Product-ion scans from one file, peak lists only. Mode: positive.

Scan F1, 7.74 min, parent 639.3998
above 33% of base peak: m/z 73.0286, 129.1508, 157.1342, 184.8144, 432.7745, 529.3415

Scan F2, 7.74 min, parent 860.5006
above 33% of base peak: m/z 110.5103, 114.2327, 201.9030, 324.5079, 334.6037, 399.0540, 531.3289

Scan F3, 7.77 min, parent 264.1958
above 33% of base peak: m/z 57.0699, 67.0543, 79.0544, 105.0701, 133.0657, 264.1985
8-33%: m/z 109.0435, 119.0860, 176.0900

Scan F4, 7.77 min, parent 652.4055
above 33% of base peak: m/z 73.0283, 95.0490, 95.0856, 413.3668

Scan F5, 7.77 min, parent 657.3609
above 33% of base peak: m/z 657.3608
below 8%: m/z 91.0542

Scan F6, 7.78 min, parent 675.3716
above 33% of base peak: m/z 675.3704
below 8%: m/z 85.9269, 185.0686, 209.0793

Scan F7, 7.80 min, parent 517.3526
above 33% of base peak: m/z 81.3738, 95.0853, 110.5508, 150.3800, 239.1848, 378.1490

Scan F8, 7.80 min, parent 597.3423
above 33% of base peak: m/z 112.7301, 285.4950, 363.5937, 484.9843

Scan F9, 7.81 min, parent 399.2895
above 33% of base peak: m/z 70.0670, 81.0701, 93.0694, 109.1012, 119.0857, 171.9451, 293.2272, 311.2412, 342.6839

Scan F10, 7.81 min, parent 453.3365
above 33% of base peak: m/z 54.3074, 75.5641, 93.3144, 103.4091, 131.0846, 244.7424, 427.5411

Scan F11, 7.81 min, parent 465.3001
above 33% of base peak: m/z 105.0702, 107.0856, 142.0787, 145.1010, 159.1165, 227.0008, 240.0614, 397.6814, 465.3069

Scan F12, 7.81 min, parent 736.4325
above 33% of base peak: m/z 87.0440

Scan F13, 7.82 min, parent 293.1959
above 33% of base peak: m/z 101.0596
8-33%: m/z 50.2685, 60.6166, 67.4787, 71.8626, 115.1095

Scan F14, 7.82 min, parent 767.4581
above 33% of base peak: m/z 217.7233, 295.2427, 522.6828

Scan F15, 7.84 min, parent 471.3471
above 33% of base peak: m/z 57.9963, 65.9605, 258.1352, 378.2067

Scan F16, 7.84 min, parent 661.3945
above 33% of base peak: m/z 661.3897
8-33%: m/z 601.3745
below 8%: m/z 218.1912, 237.8910, 582.9417

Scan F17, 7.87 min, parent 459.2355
above 33% of base peak: m/z 459.2352
below 8%: m/z 252.8479, 303.8733, 324.7690, 346.7701, 427.4366

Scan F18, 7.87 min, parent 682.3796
above 33% of base peak: m/z 91.0848, 95.0849, 221.0600, 494.3105

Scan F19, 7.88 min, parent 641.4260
above 33% of base peak: m/z 73.0281, 93.0705, 95.0855, 105.0698, 107.0857, 109.1013, 119.0849, 187.1489, 269.2259, 295.2421, 313.2535

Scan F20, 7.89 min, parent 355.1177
above 33% of base peak: m/z 73.8197, 76.4363, 201.0547, 333.0493

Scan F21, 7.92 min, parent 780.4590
above 33% of base peak: m/z 87.0441
8-33%: m/z 379.2645, 553.0952
below 8%: m/z 243.0319

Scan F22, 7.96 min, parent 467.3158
above 33% of base peak: m/z 55.0541, 67.0542, 81.0698, 91.0542, 95.0855, 105.0699, 107.0857, 119.0854, 157.1013, 171.1166, 449.3050, 467.3195
8-33%: m/z 59.0491, 69.0700, 79.0543, 83.0493, 93.0698, 109.1010, 121.1011, 123.0808, 129.0701, 131.0854, 133.1012, 142.0782, 143.0856, 145.1012, 147.1168, 155.0856, 159.1164, 169.1012, 183.1169, 185.1320, 195.1178, 209.1327, 213.1642, 293.2268

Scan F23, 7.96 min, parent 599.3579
above 33% of base peak: m/z 73.0285, 105.8913, 390.4391, 423.9372, 449.3076, 599.3667

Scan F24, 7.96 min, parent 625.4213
above 33% of base peak: m/z 76.8201, 217.4278, 240.4378, 532.5959

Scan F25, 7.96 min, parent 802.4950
above 33% of base peak: m/z 119.0862, 161.1325, 587.3949
8-33%: m/z 88.8923, 91.0539, 93.0700, 116.0600, 145.1014, 232.0618, 252.0987, 437.3503
